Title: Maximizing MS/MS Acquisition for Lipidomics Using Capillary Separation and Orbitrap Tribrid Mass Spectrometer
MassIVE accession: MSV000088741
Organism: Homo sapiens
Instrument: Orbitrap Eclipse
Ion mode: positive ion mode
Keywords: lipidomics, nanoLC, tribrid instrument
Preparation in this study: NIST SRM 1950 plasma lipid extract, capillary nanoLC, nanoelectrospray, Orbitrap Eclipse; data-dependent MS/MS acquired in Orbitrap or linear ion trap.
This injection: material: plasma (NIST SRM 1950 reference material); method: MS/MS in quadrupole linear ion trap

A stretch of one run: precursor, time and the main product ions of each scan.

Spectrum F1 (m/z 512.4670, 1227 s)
59.9831 2
85.0810 10
86.0301 1
345.1910 2
401.3140 15
454.4070 2
456.8210 1
457.3200 100

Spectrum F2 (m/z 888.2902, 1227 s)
73.9650 3
80.9700 4
82.0100 3
83.0581 20
96.0230 3
97.0691 22
98.0060 5
108.9770 8
111.0890 8
123.0770 6
139.9711 4
154.1770 3
168.0021 3
182.1190 4
184.0840 3
210.1721 6
268.2810 23
285.7151 2
294.2831 33
294.8631 4
301.1710 2
310.3220 7
311.2410 21
312.2460 33
353.0330 3
521.0480 3
590.0361 100
633.9970 14
634.4310 3
685.2190 3
688.1190 3
692.1440 3
734.5461 2
774.2311 6
816.1360 3
872.3040 17

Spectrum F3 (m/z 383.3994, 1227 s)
117.1480 3
151.1680 17
165.1440 10
179.2030 6
249.3100 24
267.3000 100
285.3191 21

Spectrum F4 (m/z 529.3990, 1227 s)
71.0571 2
86.0990 5
105.0760 16
109.0080 2
127.1130 2
137.0301 3
138.8850 1
149.0540 2
151.0421 9
153.0160 3
156.8940 10
166.9380 23
170.8380 2
171.1630 1
176.9951 2
184.0921 98
185.0701 24
186.9780 6
191.0490 2
199.0310 9
203.0180 18
217.0840 100
235.0740 7
259.0880 2
288.2671 2
312.2800 2
347.2650 4
369.3100 10
401.2990 2
418.2861 1
453.3540 1
457.2260 9
474.2970 3
495.6601 1
512.4171 23
513.2930 8

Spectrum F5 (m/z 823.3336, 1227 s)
71.0550 4
80.9950 13
102.0781 6
109.1031 4
128.0990 4
154.0520 3
166.1260 3
184.1040 100
185.1110 7
202.2160 9
268.0740 4
281.0921 3
340.2740 10
340.7071 6
347.0950 3
355.7721 4
359.2120 5
368.4190 3
369.4030 4
370.3560 5
418.9971 7
472.9990 3
481.3440 3
486.2540 5
489.9311 18
490.2661 3
533.7290 3
553.4480 3
588.2010 5
617.3330 3
623.5650 3
632.0710 3
640.7090 11
661.5970 3
716.5480 3
753.2520 3

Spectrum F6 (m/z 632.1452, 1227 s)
61.9791 1
69.0210 44
74.0150 10
104.1380 5
109.0780 1
111.0461 9
128.1000 10
154.0800 10
172.0790 6
184.0670 5
377.2870 1
382.7580 1
395.0121 1
399.0240 1
423.7831 1
441.0210 3
466.8170 2
489.5800 2
490.0681 100
522.0300 1
522.9280 2
533.9811 31
547.2740 1
572.0410 1
572.3980 1
588.1020 6
590.1610 1
614.4280 5

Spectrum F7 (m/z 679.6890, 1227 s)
69.1020 10
83.1150 10
86.1180 9
111.0880 9
119.0360 21
121.1001 10
123.0910 9
127.0141 7
129.0411 9
178.2021 7
184.0840 35
184.9361 10
223.8920 7
227.1480 8
271.1841 9
304.2510 8
305.2900 12
306.2910 11
321.3521 18
322.2120 11
323.3880 9
324.2970 14
337.2780 17
339.3730 100
340.3540 64
340.9201 13
341.3900 51
342.3371 13
395.1170 16
413.1040 9
413.4850 7
453.3370 10
455.2981 7
513.9741 10
567.2900 8
661.5510 28

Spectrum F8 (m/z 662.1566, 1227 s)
66.9511 34
79.0060 4
80.9970 87
84.9880 3
95.0960 4
97.0730 3
98.0850 4
138.1031 2
138.9770 2
140.1110 3
141.1210 3
158.1270 5
166.0600 33
184.1340 100
202.0930 14
383.7081 5
398.1440 2
398.8331 2
411.7591 14
426.6730 9
427.1010 3
452.8670 2
453.5561 4
453.8581 8
468.1530 3
468.8411 11
482.7340 3
495.5860 6
495.9341 8
510.0651 2
510.8800 12
524.8150 6
537.8961 20
577.9611 3
619.8120 13
620.2640 2

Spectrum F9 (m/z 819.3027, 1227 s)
71.0820 4
81.0191 3
83.0080 4
95.0410 5
97.0571 5
99.1150 3
108.9790 2
112.9420 4
135.9841 2
146.8800 3
151.1130 3
154.0211 4
184.0320 34
185.0280 4
197.1580 7
251.2070 4
263.2180 93
281.2540 100
305.8990 3
306.2150 5
310.1050 3
326.2171 3
408.2590 2
445.5170 2
489.3690 3
570.5080 2
588.0731 3
627.0020 2
631.1550 2
703.5080 2
734.1750 2
753.4500 3
759.0540 4
784.1630 7
784.4650 4
819.3030 7

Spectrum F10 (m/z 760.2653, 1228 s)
71.0520 2
81.1071 2
82.9160 1
85.0141 2
95.0970 5
97.1060 1
100.1060 4
109.0760 3
110.1110 2
128.1051 1
183.1861 2
184.1171 9
238.1170 1
239.2130 76
240.2240 100
282.1941 9
283.2650 17

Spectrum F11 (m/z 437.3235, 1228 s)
56.9810 15
69.0220 8
71.0240 8
81.0090 6
83.0400 12
85.1221 5
95.1181 10
97.0870 7
107.1280 3
109.0171 10
111.0930 5
115.1141 3
121.1430 6
123.1510 9
125.1301 4
135.1041 5
137.0410 3
143.1260 3
149.0820 4
153.0270 3
163.1350 3
181.1611 2
183.9450 3
191.2440 5
195.0511 3
231.1611 2
237.1751 3
297.1960 3
325.1960 10
343.2120 3
377.2920 86
381.3720 100
391.1960 3
401.1970 3
418.9341 2
419.4601 4

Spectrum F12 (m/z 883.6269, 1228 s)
104.0851 12
109.1280 8
128.9020 7
149.1090 9
175.1100 12
184.0000 16
193.0800 7
284.8990 7
339.0690 8
359.0010 13
362.2610 13
365.2391 8
385.0341 15
399.9481 7
421.0171 14
439.0180 14
441.3151 93
441.9500 12
442.2700 100
443.2841 26
449.2070 10
459.9430 8
465.3170 18
467.2820 53
483.5110 12
659.4060 16
664.2030 14
667.8461 11
675.3750 8
687.4781 9
711.4870 9
727.2820 13
778.4921 16
843.0861 15
867.6040 13
868.6121 14

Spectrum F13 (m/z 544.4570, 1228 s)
56.9840 13
81.1171 2
86.1211 4
95.0470 4
97.0811 4
104.1260 21
118.9670 2
121.0370 4
123.0750 4
151.0331 6
184.1050 33
185.0660 5
197.0181 2
227.0960 6
235.0741 4
253.0520 2
265.2321 4
283.0461 8
291.1270 37
304.7171 2
335.2030 3
347.0941 100
383.3800 2
385.2170 10
403.3151 36
433.2420 11
441.1810 19
441.6540 7
459.2961 6
486.1081 4
489.2401 27
489.7020 2
527.3010 6
527.6960 6
528.1011 3
528.6890 2

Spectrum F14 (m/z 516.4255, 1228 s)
55.9201 1
74.0891 100
84.9861 1
102.0481 12
119.1350 4
123.1230 1
133.0961 1
262.2180 1
348.2760 2
350.2430 1
355.2991 1
369.4070 1
387.1631 4
403.2341 1
404.1960 4
443.1931 7
459.2090 2
460.2860 8
481.3241 2
499.3170 3

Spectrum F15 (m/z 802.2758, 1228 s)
81.0421 9
83.0690 6
85.1010 3
86.0670 3
97.0381 3
109.1180 11
110.1370 4
113.0640 4
119.0991 4
121.1450 3
123.1651 5
135.0671 2
150.0400 2
181.0461 3
183.9840 13
185.0080 3
246.2460 3
251.1710 6
252.2201 5
263.2550 71
263.8770 5
264.2671 100
270.2890 7
280.3340 2
281.2191 46
282.1801 91
305.9081 2
306.2260 3
307.3490 10
383.2490 2
464.9800 3
465.3630 16
465.7450 3
466.3470 20
757.5210 3
785.3600 2

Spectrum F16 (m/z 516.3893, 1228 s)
57.0090 3
72.9760 3
73.9941 100
75.0031 15
81.0380 2
90.9761 2
102.1080 10
109.1090 4
110.9940 2
119.0130 5
121.0110 3
122.9760 6
132.9720 3
135.0591 3
149.0770 5
187.1750 3
221.1190 7
225.0650 12
239.1440 18
281.1571 3
351.2160 2
355.1490 3
358.9741 6
387.2331 5
388.1470 6
405.2461 9
426.2670 2
443.2540 8
444.2860 11
460.3210 3
461.1330 10
461.5621 7
473.3400 5
481.3050 3
499.4710 7
500.2000 6

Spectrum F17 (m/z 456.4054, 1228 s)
57.0170 14
71.0800 9
81.0560 7
83.1101 7
109.0791 25
119.1560 11
121.1290 7
123.0500 7
127.1391 71
135.0441 7
142.1100 41
143.0410 35
144.0931 15
153.0760 11
174.1541 25
175.1620 21
176.1060 11
181.0600 32
185.1040 10
199.0640 22
202.0670 8
203.1690 31
283.2460 9
284.1840 30
285.1970 28
308.1370 18
315.2090 9
345.1990 13
346.1660 36
387.3940 8
401.1910 15
402.1740 100
405.3000 14
422.3670 7
441.0861 10
441.4150 6

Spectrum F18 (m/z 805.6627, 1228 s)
73.0711 2
86.0830 7
94.9440 2
124.9010 5
146.8180 4
171.1250 2
184.0630 100
185.0110 6
197.0130 3
222.1790 4
267.1740 2
284.3370 4
310.2560 6
310.9380 2
367.2080 2
393.3670 2
410.2120 2
423.2331 2
437.1701 2
443.0410 3
465.3700 2
466.2631 5
467.4270 15
467.7840 4
468.2590 8
497.4380 2
531.3240 2
554.3970 2
564.4540 3
622.4081 5
646.9221 3
678.4050 2
745.4550 2
746.4841 3
787.7210 2
791.4000 2

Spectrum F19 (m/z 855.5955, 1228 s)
133.1210 9
137.0291 3
140.1270 3
151.0150 3
183.9980 100
184.8370 5
196.8350 5
229.0320 4
271.3180 4
282.8340 5
325.0130 3
341.1660 5
356.2070 4
403.1300 5
412.9970 10
413.3690 19
427.1411 9
429.2070 4
437.0650 5
437.3820 4
441.4311 10
459.4791 12
465.2080 6
490.6680 5
501.0880 3
503.2800 4
504.1330 3
518.4420 4
549.5270 3
560.7370 4
568.9840 4
692.0891 5
692.8000 4
701.1130 3
727.6940 3
736.6070 5

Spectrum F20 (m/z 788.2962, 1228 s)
68.9711 16
70.9770 6
74.0141 5
81.0830 4
83.0640 18
85.0570 6
97.1010 18
98.0871 4
111.1430 12
112.0421 2
125.1391 3
126.1650 3
142.0380 3
154.1411 5
168.1140 4
184.0450 14
196.1921 4
238.1931 3
268.2760 39
294.3231 30
311.2101 10
312.2550 14
441.0231 3
490.1360 100
534.0521 58
590.1360 4
604.0231 3
618.1140 3
632.1611 3
646.1561 5
674.1890 6
688.2540 3
702.2270 3
728.4390 7
772.0471 4
772.4091 37

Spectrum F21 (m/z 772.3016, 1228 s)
68.9681 20
69.9881 6
71.0621 9
74.0200 11
83.0691 23
84.0281 7
86.1140 3
97.0820 22
98.1300 10
126.0350 4
140.1821 4
154.1510 3
155.1151 3
167.0091 2
168.1300 4
184.0300 15
185.0330 4
210.1160 4
221.0441 2
222.0390 3
224.8220 3
225.2161 3
239.0930 4
240.0831 3
294.2860 9
295.3060 22
299.0000 3
489.9510 100
491.0230 78
534.0330 31
535.0110 22
661.1680 4
675.2520 2
689.3760 3
729.1860 4
729.5300 5

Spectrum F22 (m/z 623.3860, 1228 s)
343.1590 1
399.1851 13
455.2430 58
455.9861 1
511.3000 100
567.3220 34

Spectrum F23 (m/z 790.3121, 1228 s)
69.0120 26
71.0750 17
73.9960 11
83.0330 26
84.0861 6
85.0941 13
97.0480 35
98.0640 11
111.1480 10
112.1360 6
125.1520 5
126.0630 8
140.1770 5
154.1110 8
184.0950 36
197.1030 5
239.1920 15
268.2841 30
268.7401 6
269.3340 54
294.3451 19
295.2560 28
312.1591 7
313.2671 5
329.1631 10
490.1410 100
491.0381 73
491.4201 5
534.0120 54
535.0550 65
661.2730 6
689.1660 5
703.2870 7
729.2270 5
731.1660 5
773.3850 77

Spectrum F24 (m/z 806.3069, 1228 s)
70.0311 4
70.9560 5
73.9771 3
78.8720 3
81.0270 47
81.9950 9
83.0470 7
85.1050 6
86.0670 6
95.0960 9
97.1150 8
110.9420 4
124.1270 6
155.9321 3
166.1780 13
184.0790 100
185.0371 20
294.3030 7
311.1620 3
313.0920 3
363.1201 4
368.1700 4
428.1460 5
469.1140 5
469.4460 4
489.9750 33
490.9561 20
491.8200 4
515.2130 6
619.2190 4
624.1940 6
711.6130 4
749.5110 4
761.2810 4
772.0060 5
773.6201 3

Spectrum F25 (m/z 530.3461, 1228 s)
86.0460 1
88.0751 17
104.1100 25
105.1031 8
127.1560 1
137.0690 2
139.1021 2
150.9041 7
152.9250 2
157.0460 9
165.0110 2
166.9980 22
171.0550 1
177.0460 2
184.1290 36
185.0130 12
186.9850 9
197.0451 3
199.0350 8
203.0580 19
217.0350 100
234.9830 8
314.3461 1
347.3090 1
369.3250 5
457.3680 4
474.3170 2
512.3541 12
513.4070 3

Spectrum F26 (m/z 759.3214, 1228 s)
73.0330 4
86.0620 6
148.9931 3
166.9841 3
184.0150 100
185.1120 10
221.0751 3
224.9001 2
225.9871 2
239.1271 4
281.0731 3
282.0891 2
285.2090 2
299.1080 16
300.0590 9
344.8340 2
355.0240 3
358.9220 6
359.2800 2
359.8751 8
414.9001 2
415.2200 2
416.0230 3
422.2940 14
429.1060 3
430.0430 2
469.8580 2
475.8081 2
504.2480 2
554.0190 2
625.4521 3
656.0240 2
657.1671 4
699.1290 5
717.1951 2
742.3240 11

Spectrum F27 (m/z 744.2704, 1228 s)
69.0770 15
70.9600 5
74.0160 6
81.0690 2
85.0670 4
97.1031 20
98.0810 2
111.1240 7
112.1141 2
140.1081 3
154.1670 2
168.0650 2
182.1990 2
184.1300 7
240.2831 24
266.2581 13
284.1701 2
286.2870 2
287.2451 4
407.3230 3
412.7990 4
440.9431 1
454.8860 3
469.7480 2
490.0310 100
497.1140 2
511.8030 2
533.9691 27
534.5421 4
538.9440 3
618.1680 1
620.9170 4
646.3531 2
674.2350 2
688.2881 1
700.3301 7

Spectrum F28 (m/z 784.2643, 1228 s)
83.0010 2
85.0010 1
85.9990 1
91.0030 1
93.0330 1
95.0601 4
97.0180 1
105.1060 1
107.1120 1
109.0151 7
121.1370 1
184.0170 19
251.1380 7
263.2120 100
263.8581 1
299.2370 2
300.2610 1
306.2810 6
312.2560 1
313.2330 1
368.4230 3
369.4280 3
466.3951 2
467.4710 3
595.4600 4

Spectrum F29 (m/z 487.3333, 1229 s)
56.9331 4
60.0190 3
62.0330 4
68.9800 4
74.0360 15
81.0900 5
83.0500 6
95.1170 6
97.9610 3
111.0800 5
119.0760 27
127.0880 3
129.1650 3
133.1750 4
135.0560 6
139.1040 4
147.0021 5
151.0131 3
157.1301 15
165.0120 3
174.9491 3
319.1030 4
320.2360 6
327.1470 10
338.3161 6
346.1190 3
347.3441 37
364.9731 3
375.2660 24
376.1820 65
427.4491 3
431.3050 19
432.2860 100
453.3780 4
453.9401 3
470.3550 7

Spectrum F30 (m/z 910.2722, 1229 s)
82.9631 6
95.0290 8
104.0680 8
353.7460 6
354.8060 100
383.0020 33
396.9571 7
398.0521 8
410.7711 6
423.7721 7
424.7981 33
438.8700 10
439.7620 25
466.8911 39
470.6720 14
482.0330 10
499.1550 6
500.0260 6
508.8120 15
512.8400 19
513.8990 9
527.9301 8
529.9030 10
555.6841 6
600.0491 9
627.9320 9
638.0240 7
646.9761 6
670.0150 28
694.3320 9
695.7181 6
698.1320 8
712.1541 32
740.1690 7
754.2110 24
800.4590 6

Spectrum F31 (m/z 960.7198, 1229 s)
184.0100 2
301.9850 1
303.9510 1
329.2151 2
399.1780 3
419.1220 2
455.1620 32
455.7480 4
456.2100 1
511.2971 100
512.2081 4
521.2530 2
549.4601 2
561.3960 1
566.8840 1
567.3910 46
588.0650 1
614.1741 1
621.3510 2
623.2750 10
623.6270 16
647.1711 2
718.3890 1
739.5970 1
931.3521 1

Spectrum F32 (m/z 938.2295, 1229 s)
354.7680 29
382.8380 69
398.2830 10
398.9041 21
410.7870 76
411.3461 11
424.8651 20
425.9961 18
439.5351 9
440.0510 11
441.7870 9
444.7130 11
452.6740 27
453.0130 36
467.8870 15
468.8371 24
481.8140 19
494.7961 68
495.3430 12
509.8560 86
510.2440 11
510.8311 11
524.1410 9
524.9531 15
525.7921 17
536.9371 100
552.9980 30
559.8130 14
568.2831 9
569.0231 9
618.2321 17
618.8690 84
619.6750 10
668.0041 10
754.0670 14
938.2411 26

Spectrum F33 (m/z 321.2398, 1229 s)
55.0271 38
57.0391 50
67.0721 31
69.0591 91
71.0390 27
79.0520 6
81.0820 63
85.1031 18
93.1000 14
97.1001 100
99.0611 8
107.0510 15
109.1320 58
113.1281 4
121.1350 32
123.1251 34
125.1251 16
135.1060 41
137.1521 14
139.1180 7
149.0891 26
151.1380 7
153.1391 4
163.1340 15
165.1120 4
177.1810 8
191.1730 5
205.1910 3
207.1940 3
219.2500 3
221.1750 5
227.0950 4
233.1880 5
247.2391 5
265.1700 5
303.3740 63

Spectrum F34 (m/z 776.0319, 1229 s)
91.0860 10
97.0190 10
183.8010 15
184.1640 25
224.9250 10
297.0860 14
299.0780 26
341.0271 13
355.0910 55
358.9630 30
399.8860 15
426.8370 54
427.2740 12
442.0060 15
468.8440 47
481.7901 12
483.8040 36
495.7140 13
509.8570 25
510.9510 100
514.8740 44
515.8190 22
519.8650 19
526.0850 13
526.8671 19
536.9080 13
542.9840 46
552.9970 28
564.9960 10
578.9520 79
592.1610 15
592.8691 12
605.9500 22
606.2900 16
716.0540 54
720.4271 9

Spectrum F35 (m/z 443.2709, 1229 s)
57.0210 4
69.0370 5
71.1050 3
72.9880 6
83.1060 3
91.0500 6
99.0031 3
107.0700 3
111.0590 3
121.1330 4
123.0760 4
133.0690 3
137.0011 4
139.0180 3
149.0690 17
159.0300 7
161.1560 4
166.9841 15
193.0600 3
201.2160 3
203.1651 5
215.0381 3
221.0730 44
229.0310 6
238.9910 58
275.0640 12
280.9391 4
285.0050 5
295.2010 3
299.0580 21
331.2010 44
355.0930 10
360.1270 4
383.3400 7
387.1931 100
425.2780 7

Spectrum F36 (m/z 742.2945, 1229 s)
134.0130 2
184.0980 12
185.1260 2
239.2340 3
267.2690 2
283.0760 3
286.2390 61
286.7220 2
287.2920 100
347.0461 2
358.8170 4
379.7880 3
410.7550 3
411.8181 6
425.5170 5
426.5221 3
431.8771 3
442.2310 3
467.8390 2
483.3701 2
497.1291 2
510.7231 2
511.0460 2
524.7491 2
537.5150 4
538.0650 3
619.5060 3
620.0350 10
641.1620 4
659.1210 2
683.2380 2
685.2030 3
697.1711 3
701.1160 2
715.2181 2
725.3251 2

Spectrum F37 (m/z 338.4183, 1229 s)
55.9630 8
57.9270 28
219.2791 12
226.2791 12
303.3600 100
321.3711 79

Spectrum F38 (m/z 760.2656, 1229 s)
68.9980 13
71.0290 6
73.9760 4
83.0201 17
85.0220 4
95.0860 5
97.1040 13
102.0941 3
109.1100 3
111.1030 9
122.9951 3
125.1021 2
126.1310 3
154.0470 3
156.1991 2
184.0750 12
185.2091 2
196.1201 2
237.2730 2
238.2531 3
239.1951 23
240.2530 71
240.9680 11
266.1731 18
282.3110 2
283.1981 8
284.2000 10
490.0220 100
507.9410 2
533.9200 36
534.4730 4
590.2330 2
660.3481 3
700.2920 8
702.2570 3
744.2731 34

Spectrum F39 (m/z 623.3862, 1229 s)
73.0001 4
91.0730 5
149.0710 13
166.8930 12
221.0670 36
225.0051 39
226.9270 6
239.0470 48
281.0540 3
285.0670 1
295.1100 31
299.0400 26
313.0440 7
340.1981 1
343.0830 2
343.9831 2
355.1180 3
359.0610 2
369.1450 22
399.1620 8
400.1771 10
429.0180 1
455.2160 27
456.2050 52
483.3730 2
511.2730 27
512.2850 100
567.1671 3
567.5521 3
568.4410 45

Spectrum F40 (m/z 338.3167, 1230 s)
156.2050 14
195.2480 6
233.2731 9
240.2601 9
247.2690 9
254.3190 9
268.3330 7
282.3380 7
296.3701 9
303.3780 74
321.3411 62
338.3160 100
